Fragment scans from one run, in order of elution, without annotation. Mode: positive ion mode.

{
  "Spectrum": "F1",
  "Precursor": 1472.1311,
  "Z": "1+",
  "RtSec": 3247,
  "peak_list": [[124.999, 4], [184.072, 100], [185.075, 22], [186.076, 11]]
}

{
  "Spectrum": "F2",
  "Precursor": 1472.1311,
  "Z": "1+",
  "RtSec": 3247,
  "peak_list": [[734.625, 26], [735.612, 75], [736.581, 100], [737.570, 77], [738.581, 25], [749.588, 10], [750.642, 14], [751.711, 12], [752.645, 4], [919.747, 5], [920.665, 6], [1413.109, 6]]
}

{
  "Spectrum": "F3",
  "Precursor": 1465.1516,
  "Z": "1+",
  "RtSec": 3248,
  "peak_list": [[731.584, 59], [734.562, 70], [748.705, 9], [917.663, 100]]
}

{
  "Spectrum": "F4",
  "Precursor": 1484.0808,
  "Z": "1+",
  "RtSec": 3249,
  "peak_list": [[551.502, 11], [692.664, 18], [716.589, 19], [717.538, 10], [718.572, 76], [734.647, 44], [735.542, 21], [738.521, 5], [747.534, 21], [748.539, 6], [749.611, 34], [750.683, 100], [762.491, 17], [764.421, 15], [766.529, 71], [780.594, 24], [792.664, 13], [851.693, 5], [859.521, 6], [917.892, 14], [949.616, 18], [1425.184, 10]]
}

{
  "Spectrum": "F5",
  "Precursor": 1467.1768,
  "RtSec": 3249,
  "peak_list": [[732.154, 14], [732.769, 82], [733.771, 20], [734.696, 84], [735.605, 54], [736.703, 40], [747.855, 20], [915.767, 12], [918.738, 83], [919.727, 100], [1284.061, 14]]
}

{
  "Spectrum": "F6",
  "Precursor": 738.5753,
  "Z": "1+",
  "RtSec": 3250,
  "peak_list": [[124.999, 8], [184.072, 100], [185.076, 43], [186.076, 48], [187.080, 11]]
}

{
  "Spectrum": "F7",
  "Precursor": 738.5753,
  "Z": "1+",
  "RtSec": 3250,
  "peak_list": [[184.004, 100], [185.058, 49], [186.019, 57], [187.002, 20]]
}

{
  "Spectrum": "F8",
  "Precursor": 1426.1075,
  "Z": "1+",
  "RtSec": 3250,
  "peak_list": [[692.555, 100], [706.568, 11], [734.570, 59], [748.628, 13], [917.657, 10], [1367.115, 5]]
}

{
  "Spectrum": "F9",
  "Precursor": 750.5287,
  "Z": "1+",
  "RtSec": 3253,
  "peak_list": [[184.140, 23], [198.152, 13], [364.366, 78], [365.303, 100], [366.297, 49], [385.339, 12], [386.322, 42], [387.315, 22], [388.413, 6], [652.536, 6], [732.558, 35]]
}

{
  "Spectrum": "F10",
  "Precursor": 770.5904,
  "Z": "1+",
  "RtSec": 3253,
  "peak_list": [[184.046, 100], [185.041, 32], [185.981, 15], [629.608, 10], [647.617, 4], [727.563, 41]]
}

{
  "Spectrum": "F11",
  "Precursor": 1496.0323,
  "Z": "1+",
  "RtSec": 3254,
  "peak_list": [[734.621, 100], [735.610, 35], [736.509, 36], [737.782, 21], [746.391, 18], [761.601, 54], [766.607, 31], [859.988, 29], [1001.147, 33], [1128.491, 65], [1129.161, 55], [1437.093, 53]]
}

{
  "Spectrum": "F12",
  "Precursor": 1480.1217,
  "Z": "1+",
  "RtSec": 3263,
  "peak_list": [[478.400, 13], [734.681, 96], [735.702, 23], [736.626, 15], [744.646, 27], [745.594, 42], [746.598, 100], [748.658, 24], [749.687, 15], [750.819, 5], [759.758, 4], [760.598, 16], [856.276, 4], [917.704, 6], [929.607, 10], [984.618, 17], [985.305, 12], [1112.739, 87], [1113.467, 52], [1204.513, 10], [1421.123, 9]]
}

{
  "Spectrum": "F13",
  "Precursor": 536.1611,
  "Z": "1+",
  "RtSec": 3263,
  "peak_list": [[149.044, 59], [167.054, 23], [221.083, 10], [223.062, 7], [225.041, 11], [239.093, 7], [281.049, 50], [299.060, 100], [326.964, 4], [341.016, 5], [344.974, 37], [359.026, 12], [415.034, 9]]
}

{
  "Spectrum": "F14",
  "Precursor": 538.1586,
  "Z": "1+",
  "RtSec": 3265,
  "peak_list": [[149.044, 71], [150.043, 10], [151.041, 18], [167.054, 27], [221.083, 10], [223.063, 10], [225.058, 8], [239.093, 8], [281.049, 40], [282.050, 20], [283.047, 48], [299.060, 83], [300.060, 38], [301.057, 100], [344.974, 11], [345.975, 8], [346.972, 27], [359.027, 9], [361.024, 20], [415.033, 8], [416.035, 11], [417.032, 66]]
}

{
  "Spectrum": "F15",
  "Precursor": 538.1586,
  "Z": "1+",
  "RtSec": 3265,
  "peak_list": [[281.015, 9], [281.993, 5], [282.989, 12], [505.106, 38], [521.089, 100]]
}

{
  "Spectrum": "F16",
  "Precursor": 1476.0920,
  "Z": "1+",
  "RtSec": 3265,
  "peak_list": [[734.526, 83], [735.617, 77], [742.666, 76], [743.672, 100], [744.419, 5], [748.722, 14], [749.648, 10], [756.687, 11], [757.574, 17], [918.530, 6], [926.964, 4], [1418.148, 8]]
}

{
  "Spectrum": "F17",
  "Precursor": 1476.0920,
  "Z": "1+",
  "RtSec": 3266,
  "peak_list": [[707.599, 7], [734.602, 78], [742.569, 100], [748.587, 12], [756.606, 21], [866.732, 8], [917.755, 14], [925.683, 7]]
}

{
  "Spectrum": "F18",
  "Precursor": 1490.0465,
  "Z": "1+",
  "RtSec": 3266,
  "peak_list": [[573.550, 19], [697.428, 11], [748.736, 7], [756.583, 100], [1122.984, 4]]
}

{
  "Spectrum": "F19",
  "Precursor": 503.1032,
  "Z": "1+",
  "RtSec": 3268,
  "peak_list": [[149.044, 100], [167.054, 38], [221.083, 18], [225.042, 4], [239.093, 13], [281.049, 46], [299.060, 98], [326.963, 6], [341.016, 9], [344.974, 57], [359.026, 27], [415.034, 40]]
}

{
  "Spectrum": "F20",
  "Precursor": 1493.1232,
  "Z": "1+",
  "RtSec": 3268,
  "peak_list": [[734.588, 86], [735.611, 70], [748.658, 14], [749.621, 13], [757.632, 7], [758.594, 82], [759.604, 100], [772.641, 12], [773.603, 15], [917.619, 4], [942.814, 4], [1434.075, 12]]
}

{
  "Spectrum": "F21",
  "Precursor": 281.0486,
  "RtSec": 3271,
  "peak_list": [[265.018, 7], [266.997, 2], [281.049, 100]]
}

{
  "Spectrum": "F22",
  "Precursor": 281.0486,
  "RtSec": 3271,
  "peak_list": [[97.122, 5], [171.170, 16], [183.113, 9], [185.208, 7], [211.123, 5], [221.241, 23], [225.073, 7], [226.184, 5], [235.183, 24], [239.143, 7], [263.205, 100], [264.024, 12], [265.080, 18], [270.724, 10]]
}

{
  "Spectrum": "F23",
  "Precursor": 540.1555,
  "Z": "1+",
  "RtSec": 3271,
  "peak_list": [[149.044, 64], [150.043, 13], [151.041, 48], [167.054, 29], [169.051, 16], [225.058, 9], [281.049, 19], [282.049, 15], [283.046, 59], [284.046, 15], [285.044, 20], [299.060, 30], [300.060, 25], [301.057, 100], [302.057, 34], [303.055, 41], [346.971, 28], [347.972, 17], [348.970, 30], [361.022, 11], [363.021, 11], [419.032, 20]]
}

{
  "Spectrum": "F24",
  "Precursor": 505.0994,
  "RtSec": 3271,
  "peak_list": [[149.044, 100], [150.042, 11], [151.040, 24], [167.055, 35], [169.051, 9], [221.082, 11], [222.084, 7], [239.095, 8], [281.049, 25], [282.049, 16], [283.045, 26], [299.060, 53], [300.060, 20], [301.058, 65], [343.009, 8], [344.976, 20], [345.974, 10], [346.971, 33], [360.025, 5], [361.025, 23], [416.036, 6], [417.031, 65]]
}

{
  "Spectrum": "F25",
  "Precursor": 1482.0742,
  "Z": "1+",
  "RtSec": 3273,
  "peak_list": [[551.722, 12], [688.673, 9], [734.569, 44], [736.585, 5], [737.591, 9], [746.522, 13], [748.599, 100], [762.585, 12], [805.901, 6], [987.229, 26], [1114.182, 22], [1226.076, 11], [1229.912, 28], [1299.041, 13]]
}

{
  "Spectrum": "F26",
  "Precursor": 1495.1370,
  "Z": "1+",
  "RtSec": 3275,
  "peak_list": [[734.569, 97], [735.569, 91], [748.594, 15], [749.616, 12], [760.584, 87], [761.592, 100], [774.588, 16], [775.695, 14], [917.622, 5], [918.641, 6], [943.720, 5], [944.762, 6], [1436.179, 14]]
}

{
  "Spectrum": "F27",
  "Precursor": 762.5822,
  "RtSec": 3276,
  "peak_list": [[184.087, 100], [185.030, 30], [186.042, 11], [522.318, 10], [744.658, 13]]
}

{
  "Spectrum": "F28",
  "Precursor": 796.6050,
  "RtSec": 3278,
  "peak_list": [[183.975, 100], [184.993, 22], [185.952, 8], [753.539, 14]]
}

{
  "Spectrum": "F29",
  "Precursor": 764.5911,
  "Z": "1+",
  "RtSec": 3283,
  "peak_list": [[124.999, 4], [184.072, 100], [185.076, 43], [186.076, 46], [187.080, 10]]
}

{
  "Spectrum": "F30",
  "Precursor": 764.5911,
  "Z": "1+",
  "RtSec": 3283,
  "peak_list": [[184.000, 100], [184.996, 61], [186.010, 55], [187.007, 13], [623.495, 11]]
}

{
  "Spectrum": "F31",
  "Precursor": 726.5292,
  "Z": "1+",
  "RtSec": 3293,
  "peak_list": [[361.271, 17], [362.316, 32], [363.346, 22], [364.325, 70], [365.261, 100], [366.246, 68], [708.517, 41]]
}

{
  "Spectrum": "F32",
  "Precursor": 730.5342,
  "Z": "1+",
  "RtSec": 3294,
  "peak_list": [[184.079, 12], [266.220, 14], [293.166, 7], [385.287, 100], [387.104, 8], [589.622, 11], [713.438, 45]]
}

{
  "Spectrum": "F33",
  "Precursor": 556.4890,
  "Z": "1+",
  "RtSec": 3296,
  "peak_list": [[257.138, 57], [285.188, 34], [311.184, 25], [339.202, 53], [521.440, 85], [538.510, 20], [539.427, 100]]
}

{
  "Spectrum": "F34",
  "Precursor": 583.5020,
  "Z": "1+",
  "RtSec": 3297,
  "peak_list": [[201.125, 5], [203.126, 11], [261.217, 5], [267.158, 7], [269.181, 19], [277.185, 8], [279.245, 100], [285.188, 14], [287.228, 7], [425.461, 6], [491.463, 18], [509.483, 9], [547.496, 5], [565.552, 28], [583.510, 9]]
}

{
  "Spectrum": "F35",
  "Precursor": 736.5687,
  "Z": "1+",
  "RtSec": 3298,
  "peak_list": [[184.072, 100], [185.076, 26], [186.076, 11]]
}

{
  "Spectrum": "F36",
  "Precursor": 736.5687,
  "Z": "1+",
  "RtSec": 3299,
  "peak_list": [[184.042, 100], [185.010, 30], [185.998, 15]]
}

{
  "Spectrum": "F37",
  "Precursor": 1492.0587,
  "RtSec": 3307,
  "peak_list": [[732.543, 92], [734.675, 9], [735.768, 6], [746.643, 11], [758.015, 5], [758.752, 5], [760.584, 100], [761.657, 5], [774.635, 10], [943.651, 15], [1433.132, 9]]
}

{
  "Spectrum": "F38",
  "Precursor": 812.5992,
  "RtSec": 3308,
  "peak_list": [[183.984, 100], [184.969, 31], [186.070, 11], [627.618, 5]]
}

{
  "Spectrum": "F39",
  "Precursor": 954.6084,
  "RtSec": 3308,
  "peak_list": [[252.272, 4], [411.362, 12], [600.726, 7], [630.700, 12], [694.592, 8], [714.454, 4], [746.734, 5], [760.691, 100], [765.718, 11], [809.870, 12], [820.649, 10], [835.823, 5], [838.049, 8], [872.714, 10], [894.564, 18], [936.856, 14]]
}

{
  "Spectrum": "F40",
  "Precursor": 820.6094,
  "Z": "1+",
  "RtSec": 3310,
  "peak_list": [[184.004, 100], [679.646, 27], [762.655, 10]]
}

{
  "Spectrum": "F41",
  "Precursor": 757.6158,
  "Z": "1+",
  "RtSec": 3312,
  "peak_list": [[183.981, 100], [698.507, 12], [739.617, 20]]
}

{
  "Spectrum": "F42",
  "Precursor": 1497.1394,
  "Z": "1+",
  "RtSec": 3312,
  "peak_list": [[734.614, 38], [735.587, 91], [736.585, 92], [737.580, 34], [749.674, 14], [750.582, 9], [751.523, 5], [760.594, 38], [761.661, 100], [762.669, 95], [763.584, 47], [774.648, 7], [775.583, 10], [776.701, 16], [777.563, 8], [918.717, 4], [919.650, 5], [944.683, 6], [945.669, 5], [1438.165, 12]]
}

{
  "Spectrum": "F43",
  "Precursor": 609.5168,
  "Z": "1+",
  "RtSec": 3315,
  "peak_list": [[261.307, 4], [277.224, 6], [279.248, 100], [305.306, 9], [311.178, 8], [355.128, 12], [591.512, 31], [609.511, 9]]
}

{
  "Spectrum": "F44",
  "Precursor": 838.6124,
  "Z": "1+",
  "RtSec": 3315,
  "peak_list": [[184.043, 100], [185.023, 31], [185.996, 15]]
}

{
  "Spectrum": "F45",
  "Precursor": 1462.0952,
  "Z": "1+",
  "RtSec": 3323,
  "peak_list": [[307.942, 8], [602.369, 5], [639.440, 8], [702.536, 16], [728.604, 6], [760.569, 5], [794.479, 5], [884.607, 92], [885.636, 100], [997.553, 6], [1135.530, 13], [1364.147, 5], [1382.087, 10], [1444.091, 11]]
}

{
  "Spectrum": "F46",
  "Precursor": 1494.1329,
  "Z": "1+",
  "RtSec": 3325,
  "peak_list": [[734.558, 88], [748.597, 14], [760.587, 100], [774.603, 13], [917.687, 4], [943.647, 6], [1435.127, 7]]
}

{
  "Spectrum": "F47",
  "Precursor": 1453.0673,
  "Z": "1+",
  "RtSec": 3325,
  "peak_list": [[692.588, 84], [693.638, 78], [706.675, 11], [707.748, 36], [718.827, 20], [719.624, 32], [734.677, 19], [735.728, 14], [748.616, 15], [749.686, 10], [760.595, 100], [761.746, 71], [762.528, 6], [772.530, 10], [774.598, 21], [775.630, 18], [778.581, 7], [875.729, 5], [944.711, 8], [1148.881, 14], [1394.217, 22]]
}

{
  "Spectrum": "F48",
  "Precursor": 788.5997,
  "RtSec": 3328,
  "peak_list": [[184.026, 100], [184.943, 28], [185.963, 8], [745.466, 14]]
}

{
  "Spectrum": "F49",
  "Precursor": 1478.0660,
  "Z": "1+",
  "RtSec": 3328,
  "peak_list": [[718.546, 100], [719.401, 9], [732.623, 10], [734.653, 18], [744.679, 47], [760.637, 47], [761.561, 11], [774.696, 9], [943.798, 10], [1419.086, 7]]
}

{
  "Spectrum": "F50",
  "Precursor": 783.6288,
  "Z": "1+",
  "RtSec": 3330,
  "peak_list": [[184.048, 100], [723.519, 5], [724.527, 22], [765.686, 17]]
}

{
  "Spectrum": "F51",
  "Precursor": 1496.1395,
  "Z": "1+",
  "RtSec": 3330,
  "peak_list": [[734.581, 51], [735.596, 94], [736.592, 58], [748.564, 8], [749.676, 12], [750.616, 8], [760.602, 55], [761.599, 100], [762.596, 61], [774.656, 7], [775.597, 19], [776.633, 10], [918.614, 6], [944.698, 4], [945.753, 4], [1436.635, 6], [1437.271, 10]]
}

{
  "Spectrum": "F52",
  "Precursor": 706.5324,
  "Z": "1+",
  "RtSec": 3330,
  "peak_list": [[184.038, 68], [203.102, 4], [266.246, 5], [269.165, 11], [287.175, 6], [293.176, 7], [309.218, 5], [311.210, 12], [361.237, 97], [363.327, 8], [385.254, 96], [387.247, 5], [551.516, 4], [597.507, 5], [671.490, 9], [689.500, 100]]
}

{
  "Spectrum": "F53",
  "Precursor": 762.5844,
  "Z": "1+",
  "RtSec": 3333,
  "peak_list": [[184.072, 100], [185.076, 25], [186.076, 10]]
}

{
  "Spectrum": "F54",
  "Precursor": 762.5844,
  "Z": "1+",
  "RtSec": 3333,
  "peak_list": [[184.001, 100], [185.025, 25], [186.018, 11]]
}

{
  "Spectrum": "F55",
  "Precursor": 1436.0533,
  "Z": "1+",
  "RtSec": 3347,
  "peak_list": [[577.574, 100], [650.356, 20], [718.624, 58], [786.664, 14], [788.680, 9], [810.927, 10], [969.908, 11], [1294.168, 12], [1295.221, 10], [1376.923, 13]]
}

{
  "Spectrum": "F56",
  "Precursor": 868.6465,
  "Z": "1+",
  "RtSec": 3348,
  "peak_list": [[355.120, 4], [504.415, 10], [530.516, 7], [683.666, 75], [727.604, 13], [808.709, 13], [809.776, 5], [810.686, 100], [811.592, 8], [819.256, 10], [850.545, 16]]
}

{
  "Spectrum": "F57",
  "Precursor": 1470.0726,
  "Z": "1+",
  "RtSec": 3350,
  "peak_list": [[577.557, 5], [734.561, 22], [735.610, 100], [736.582, 47], [748.644, 10], [749.745, 5], [752.610, 12], [918.638, 11], [919.726, 21], [1411.110, 12]]
}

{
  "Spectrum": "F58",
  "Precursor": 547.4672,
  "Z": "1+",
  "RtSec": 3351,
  "peak_list": [[121.103, 6], [137.090, 6], [149.121, 7], [161.172, 5], [163.196, 6], [175.115, 6], [211.158, 26], [237.274, 5], [245.185, 33], [262.247, 30], [263.215, 90], [285.177, 76], [301.222, 9], [305.117, 29], [319.269, 100], [335.241, 10], [417.393, 11], [455.501, 8], [473.560, 14], [491.551, 6], [528.556, 7], [529.574, 56]]
}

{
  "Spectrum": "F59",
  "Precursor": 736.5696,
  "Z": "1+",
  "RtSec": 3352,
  "peak_list": [[184.072, 100], [185.076, 25], [186.076, 11]]
}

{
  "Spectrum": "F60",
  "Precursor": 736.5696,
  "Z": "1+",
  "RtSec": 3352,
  "peak_list": [[184.006, 100], [184.993, 36], [185.975, 12]]
}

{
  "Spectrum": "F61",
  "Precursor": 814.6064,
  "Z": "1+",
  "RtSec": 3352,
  "peak_list": [[120.966, 7], [124.999, 5], [164.007, 9], [184.072, 100], [185.076, 39], [186.077, 37], [187.080, 8], [651.531, 7], [673.513, 28]]
}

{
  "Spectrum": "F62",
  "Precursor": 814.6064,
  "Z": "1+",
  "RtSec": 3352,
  "peak_list": [[183.988, 54], [184.995, 26], [186.007, 22], [186.975, 4], [673.513, 87], [674.590, 7], [691.661, 8], [771.498, 100], [772.445, 9]]
}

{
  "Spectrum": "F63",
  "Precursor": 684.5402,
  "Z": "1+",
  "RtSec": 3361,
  "peak_list": [[311.320, 5], [312.341, 10], [337.293, 42], [338.273, 75], [339.266, 45], [386.233, 6], [387.296, 6], [429.149, 5], [649.568, 18], [667.544, 100], [668.400, 6]]
}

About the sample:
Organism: Mus musculus
Study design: Lipidomics of mouse lungs during normal postnatal development, comparing post-natal day 7, day 14 and adult animals. Lipid fractions from a modified Folch extraction were analysed by LC-MS/MS.
Method: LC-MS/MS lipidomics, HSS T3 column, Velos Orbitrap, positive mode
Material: lung
Strain: C57BL/6J
Data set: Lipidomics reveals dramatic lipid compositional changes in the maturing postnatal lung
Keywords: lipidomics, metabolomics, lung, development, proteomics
